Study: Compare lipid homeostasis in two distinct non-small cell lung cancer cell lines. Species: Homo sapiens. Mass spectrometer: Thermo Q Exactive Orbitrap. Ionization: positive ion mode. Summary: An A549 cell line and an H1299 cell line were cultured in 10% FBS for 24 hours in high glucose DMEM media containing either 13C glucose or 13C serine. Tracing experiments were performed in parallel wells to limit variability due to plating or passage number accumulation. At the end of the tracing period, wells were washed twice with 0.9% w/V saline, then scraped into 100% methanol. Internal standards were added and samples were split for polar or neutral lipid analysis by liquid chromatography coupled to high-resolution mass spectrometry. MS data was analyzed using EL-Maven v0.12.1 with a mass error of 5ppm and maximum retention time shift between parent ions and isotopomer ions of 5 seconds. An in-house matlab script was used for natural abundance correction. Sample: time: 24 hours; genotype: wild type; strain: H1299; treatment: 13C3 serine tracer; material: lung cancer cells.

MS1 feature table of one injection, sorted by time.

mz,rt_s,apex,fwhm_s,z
421.1320,115,4.9e5,14,-
391.1214,115,4.5e5,15,-
517.0120,115,3.9e5,28,-
450.0017,115,3.6e5,24,-
384.0771,115,2.8e5,14,-
589.9440,115,2.5e5,8,-
532.9789,115,2.2e5,17,-
535.0263,115,2.1e5,10,-
420.1562,115,1.9e5,11,-
722.8294,115,1.8e5,4,-
627.0212,115,1.6e5,11,-
598.0142,115,9.9e5,26,1
426.9311,115,8.6e5,22,-
694.9877,115,7.5e5,19,-
526.1012,115,4.7e5,11,-
450.9761,115,3.5e5,24,-
467.1527,115,3.0e5,15,-
501.1559,115,2.5e5,11,-
582.8668,115,2.0e5,17,-
390.0508,115,2.0e5,21,-
271.0022,116,7.0e5,32,-
662.8725,116,2.1e5,14,-
254.9828,116,1.8e5,24,-
575.9665,116,1.8e5,17,-
300.9460,116,1.2e6,28,-
374.0559,116,7.4e5,20,-
444.0980,116,6.8e5,14,-
371.0201,116,6.8e5,18,-
356.0451,116,4.6e5,18,-
604.9139,116,3.1e5,16,-
435.1267,116,3.0e5,16,-
542.0752,116,2.3e5,5,-
281.0889,116,2.3e5,21,-
426.1197,116,2.2e5,10,-
622.5434,116,2.1e5,9,-
326.0140,116,1.7e5,14,-
546.9555,117,4.5e5,20,-
504.0779,117,4.3e5,23,-
359.0911,117,3.5e5,14,-
644.0394,117,1.9e5,20,-
390.0300,117,1.8e5,10,-
523.0973,117,1.8e5,9,-
579.0079,117,1.7e5,5,-
556.0493,118,2.2e5,17,-
613.9880,118,2.2e5,19,-
286.9762,118,1.7e5,14,-
286.9702,119,9.3e5,26,-
352.0045,119,7.0e5,33,-
301.9695,119,1.6e5,12,-
409.2713,119,7.4e5,67,1
680.0171,119,4.6e5,24,-
302.9442,119,2.0e5,17,-
310.0400,120,1.1e6,28,-
464.9523,120,6.0e5,21,-
474.0463,120,5.1e5,23,-
311.9830,120,1.7e5,7,-
368.9735,121,2.8e5,21,-
285.9755,122,8.1e5,31,-
382.9491,123,4.7e5,24,-
353.0054,123,1.9e5,10,-
292.9595,124,4.1e5,34,-
613.0044,124,2.0e5,24,-
456.9656,124,1.8e5,35,-
284.9927,125,2.2e5,41,-
394.3006,127,5.1e5,87,-
538.9686,130,2.0e5,22,-
308.9908,130,1.8e5,41,-
531.0022,131,3.3e5,36,-
281.0509,132,1.1e6,16,-
298.0855,132,2.3e5,13,-
448.9989,132,2.0e5,39,-
282.0504,132,1.9e5,4,-
390.9938,135,2.5e5,41,-
282.0506,136,2.1e5,63,-
590.9936,145,2.1e5,57,-
426.9875,148,3.1e5,68,-
329.0069,148,1.6e5,72,-
421.3219,156,1.9e5,351,-
508.9907,156,3.2e5,58,-
344.9845,159,7.6e5,78,-
262.9815,159,4.6e5,38,-
360.9583,161,1.7e5,68,1
262.9815,167,4.9e5,6,-
262.9816,173,4.8e5,71,1
300.0612,184,2.3e5,113,-
298.0825,199,8.7e5,19,-
299.0617,214,1.3e6,120,-
262.9817,250,2.1e5,42,-
282.1466,250,3.4e5,9,-
336.1289,256,3.2e5,8,1
556.2238,256,1.9e5,8,1
331.2051,267,3.8e5,6,1
557.2474,272,1.7e5,6,1
267.1957,273,1.7e5,18,1
535.2654,273,1.6e5,5,1
349.1436,279,2.5e5,6,1
566.2812,284,2.3e5,16,1
294.2041,288,2.2e5,5,-
254.2116,289,2.7e5,5,1
298.1779,289,2.9e5,6,-
277.1801,290,2.5e5,14,1
502.1931,291,6.7e5,9,1
317.1725,291,5.8e5,16,1
299.1617,291,1.9e5,19,1
652.3181,292,3.5e5,9,1
275.1642,296,1.6e5,282,-
558.4215,297,1.9e5,15,-
250.1779,298,4.4e5,7,1
343.1881,299,7.1e5,11,1
738.3548,299,2.8e5,7,1
521.1640,300,8.1e5,9,1
279.0934,300,5.4e5,5,1
543.1460,300,3.8e5,8,1
376.2594,300,2.5e5,5,1
393.2863,300,2.5e5,5,-
449.1488,302,1.7e5,5,1
306.2904,305,3.4e5,5,1
616.4634,305,2.0e5,16,1
406.2225,305,1.6e5,5,1
277.1436,306,4.2e5,24,1
524.3220,306,1.6e5,7,1
530.2244,307,4.4e5,9,-
317.1513,308,3.8e5,5,1
276.1960,309,8.2e5,23,-
316.1884,310,3.4e5,21,-
277.2003,310,2.9e5,15,1
331.0022,314,4.4e5,22,-
348.9901,314,1.7e5,21,1
327.0082,314,1.4e6,22,1
251.0003,314,3.8e5,22,1
269.2113,315,1.6e5,14,-
281.1722,316,1.6e5,15,1
674.5055,316,2.2e5,10,1
256.2273,318,2.0e5,8,1
644.4585,321,1.9e5,9,1
381.1462,323,2.9e5,5,1
359.1643,323,5.3e5,5,1
341.1537,323,2.0e5,5,1
329.0637,323,1.7e5,10,-
335.1643,324,2.2e5,7,1
251.2008,324,1.6e5,44,-
460.1507,325,1.8e5,7,1
732.5476,326,1.9e5,8,1
272.2221,326,1.8e5,7,1
337.1048,327,4.6e5,11,1
494.3115,327,2.1e5,5,1
315.1228,327,2.6e5,10,-
269.2113,328,3.2e5,26,1
524.1632,333,2.5e5,11,1
702.5002,333,1.6e5,7,1
315.1955,334,7.0e5,8,1
295.2247,334,3.4e5,9,-
397.1411,334,1.6e5,6,1
271.2269,334,4.2e5,19,1
255.2320,334,2.3e5,32,-
293.2089,336,8.5e5,29,-
359.1642,336,6.4e5,5,1
381.1461,336,5.6e5,5,1
323.1431,336,1.9e5,5,1
341.1538,337,7.0e5,5,1
304.2999,337,3.6e5,8,1
272.2584,337,2.1e5,6,1
271.2744,338,7.7e5,7,1
387.1931,338,6.0e5,5,1
331.1550,339,2.9e5,5,1
326.1996,339,6.4e5,5,1
353.1369,339,1.6e5,5,1
270.3156,340,5.6e5,6,1
381.2513,340,4.0e5,5,1
313.1798,340,2.0e5,9,1
371.3253,340,1.8e5,6,1
310.2014,342,1.6e5,13,-
289.1799,342,1.4e6,10,1
311.1616,343,2.0e5,9,-
311.1264,343,8.4e5,5,1
309.2060,344,1.2e6,8,1
253.2164,345,5.3e5,26,-
588.1756,346,2.1e5,14,-
536.3222,347,3.3e5,7,1
321.1496,348,1.5e6,6,1
316.1942,348,5.2e5,6,1
343.1316,348,9.4e5,7,1
663.2740,348,1.8e5,6,1
641.2921,348,1.6e5,6,1
286.2934,349,3.2e5,8,1
274.2741,350,1.1e6,6,1
279.1957,351,2.6e5,9,1
418.2224,351,2.3e5,4,-
285.1850,351,1.8e5,12,1
327.0780,354,1.2e6,5,1
323.2668,354,2.5e5,6,1
652.1881,354,2.3e5,8,1
434.3112,354,1.1e6,5,1
331.1878,354,4.1e5,5,1
428.8913,355,9.4e5,7,1
594.1608,355,8.3e5,6,1
291.1955,355,6.6e5,5,1
452.8701,355,3.0e5,7,-
454.8671,355,2.6e5,7,1
253.2138,355,2.5e5,4,-
434.8823,355,6.0e5,6,1
355.1525,355,3.1e5,5,1
277.1799,356,5.9e5,6,1
299.1618,356,3.8e5,6,1
311.2580,357,1.6e5,18,1
253.2163,358,3.5e5,6,1
271.1693,359,6.4e5,8,1
265.2163,359,1.7e5,9,-
275.2582,360,6.0e5,5,1
355.2149,360,3.7e5,5,1
377.1967,360,3.2e5,5,1
556.4420,360,2.7e5,5,1
399.1788,360,2.5e5,5,1
292.2847,360,2.5e5,5,1
321.2635,360,2.2e5,7,1
512.4159,360,4.5e5,5,1
468.3896,361,7.3e5,5,1
319.2843,361,9.4e5,5,1
424.3632,361,8.6e5,6,1
380.3370,361,8.1e5,5,1
336.3107,362,8.8e5,5,1
460.2939,362,8.2e5,5,1
504.3202,362,4.8e5,5,1
363.3105,362,4.6e5,5,1
416.2678,362,4.5e5,6,1
421.2229,362,4.0e5,6,1
465.2495,362,1.6e5,6,1
300.2533,363,1.6e5,7,1
277.2374,363,6.9e5,7,1
364.2693,365,4.0e5,6,1
288.2533,365,8.6e5,6,1
343.1540,365,7.0e5,6,1
489.2984,365,6.3e5,5,1
365.1359,365,5.8e5,6,1
434.3112,365,3.7e5,6,1
269.2475,365,3.5e5,6,1
297.2424,366,2.8e5,27,1
357.1470,366,1.5e6,9,1
669.3232,366,7.2e5,7,1
691.3052,366,6.6e5,7,1
329.1536,367,9.4e5,5,1
373.1208,367,2.3e5,8,1
297.1637,367,1.6e5,6,1
327.1743,367,6.9e5,5,1
309.1636,367,2.0e5,5,1
390.1699,368,3.8e5,5,1
708.4893,368,3.3e5,5,1
299.2691,368,2.8e5,9,-
407.1965,368,2.2e5,5,1
647.3412,368,1.7e5,6,1
283.2630,368,2.5e5,25,1
413.2299,369,3.6e5,5,1
265.2526,369,1.6e5,17,-
664.4633,370,3.9e5,5,1
445.2230,370,2.6e5,5,1
423.2410,370,2.2e5,5,1
440.2677,371,8.1e5,5,1
498.2850,371,1.8e5,6,1
293.2086,371,2.7e5,6,-
250.1882,371,1.6e5,10,-
304.2896,372,8.8e5,6,1
345.1848,372,3.1e5,7,1
586.3012,372,1.3e6,6,1
564.3193,372,8.2e5,5,1
291.2529,372,4.1e5,9,1
361.2735,372,2.4e5,5,1
608.2830,372,2.0e5,6,1
568.3872,372,1.9e5,7,2
484.3844,372,1.6e5,6,1
620.4368,373,4.6e5,6,1
323.2554,373,1.8e5,14,-
528.2979,373,1.6e5,5,-
511.2803,374,1.2e6,6,1
533.2623,374,2.6e5,6,1
471.2876,374,1.8e5,6,-
321.2399,374,5.1e5,23,-
546.3738,375,1.9e5,7,2
488.2921,375,1.8e5,6,-
576.4105,376,5.2e5,5,1
524.3610,376,2.7e5,7,2
311.1979,376,1.9e5,6,1
440.3580,376,1.9e5,5,1
298.3467,377,1.2e6,8,1
332.3310,377,8.9e5,13,1
299.1616,377,4.4e5,5,-
325.1584,377,2.6e5,7,1
285.1847,377,1.8e5,7,1
421.2323,377,7.1e5,5,1
354.2307,377,4.8e5,5,1
533.3364,377,2.4e5,4,1
359.1862,377,1.7e5,5,-
289.1538,378,9.9e5,7,1
259.1905,378,4.9e5,382,-
502.3478,378,3.2e5,6,2
506.3111,378,4.3e5,5,1
372.3109,378,2.0e5,5,1
383.2038,379,1.2e6,5,1
378.2484,379,4.0e5,6,1
412.1517,379,3.5e5,5,1
489.2853,379,1.7e5,4,-
251.1430,379,8.5e5,6,1
367.1667,379,2.6e5,6,1
390.1699,380,1.5e6,5,1
440.2818,380,1.3e6,5,1
468.3084,380,1.2e6,6,1
304.2893,380,1.0e6,6,1
532.3844,380,4.4e5,5,1
480.3348,380,3.0e5,6,2
520.2669,380,2.8e5,5,1
405.2998,380,2.1e5,44,-
256.2998,380,1.6e5,13,1
490.2899,380,1.6e5,5,1
498.2850,380,1.5e6,5,1
476.3031,380,1.4e6,5,1
313.1433,380,1.1e6,5,1
299.2580,380,6.1e5,24,-
335.1252,380,5.3e5,5,1
327.1742,380,2.6e5,5,1
396.3319,380,1.7e5,5,-
300.2895,381,2.4e5,5,1
289.2736,381,1.6e5,6,1
339.1575,382,4.0e5,4,1
458.3213,382,2.3e5,6,2
482.4050,382,1.9e5,5,1
449.3259,382,1.7e5,12,1
333.2998,382,2.3e5,6,1
438.3788,382,2.3e5,6,1
317.1148,382,1.7e5,12,1
271.1903,383,3.4e5,6,1
350.3263,383,2.2e5,6,1
394.3525,383,2.1e5,5,1
474.3095,383,1.9e5,5,-
488.3581,383,3.5e5,5,1
299.3055,383,1.6e5,7,-
393.3084,384,1.1e6,6,1
335.2791,384,2.5e5,5,1
389.1116,384,2.0e5,5,1
281.0511,384,1.4e6,6,1
282.0506,384,2.6e5,6,-
313.2735,384,2.4e5,7,1
436.3086,384,2.1e5,6,2
387.1365,384,2.0e5,8,-
301.0583,384,1.7e5,6,-
352.3056,384,1.7e5,5,-
385.3057,384,1.6e5,5,1
268.2635,385,1.2e6,5,1
298.2739,385,1.9e5,8,1
313.1586,385,1.5e6,9,1
281.2474,385,5.5e5,35,1
675.3724,385,2.0e5,5,1
697.3545,386,5.8e5,6,1
280.2634,387,1.5e5,6,-
719.3364,387,4.7e5,7,1
444.3318,387,4.0e5,5,1
371.1634,388,1.3e6,10,-
542.3241,389,2.0e5,5,1
251.2006,389,1.7e5,7,1
372.1657,389,2.4e5,10,-
325.1585,389,2.0e5,7,-
291.2529,390,1.2e6,6,1
331.1691,390,1.2e6,8,1
353.1510,390,1.1e6,9,1
308.2794,390,3.2e5,6,1
311.1793,390,1.6e5,5,1
361.2371,390,4.7e5,7,-
369.1825,390,2.9e5,6,1
610.3717,390,1.9e5,6,1
305.2474,391,3.4e5,6,1
400.3055,392,3.3e5,5,1
490.2905,392,2.3e5,6,1
251.1430,392,2.0e5,6,1
327.1744,392,1.6e5,5,1
383.1405,392,1.9e5,5,1
401.2297,392,1.7e5,12,1
367.1669,393,9.3e5,5,1
261.1849,393,3.1e5,7,1
722.5051,393,6.5e5,6,1
299.2004,393,2.7e5,7,1
500.2771,394,1.8e5,6,-
269.2085,394,2.4e5,6,1
436.3267,395,3.6e5,5,1
516.3060,395,3.1e5,6,1
555.2928,395,1.9e5,5,1
586.3165,395,2.8e5,7,1
678.4788,396,8.4e5,6,1
263.2369,396,2.5e5,25,-
339.2891,396,3.9e5,7,1
356.2793,396,3.1e5,5,1
276.2896,398,2.5e5,5,1
401.2685,398,3.2e5,7,1
524.2984,398,2.9e5,6,-
525.3019,398,1.8e5,6,1
527.3085,399,4.2e5,6,1
542.3242,399,1.8e5,6,1
498.3999,399,1.6e5,6,1
570.3403,399,1.6e5,9,-
315.1954,400,1.6e5,7,1
634.4527,401,1.0e6,6,1
312.2532,401,2.9e5,5,1
594.4000,401,2.1e5,5,1
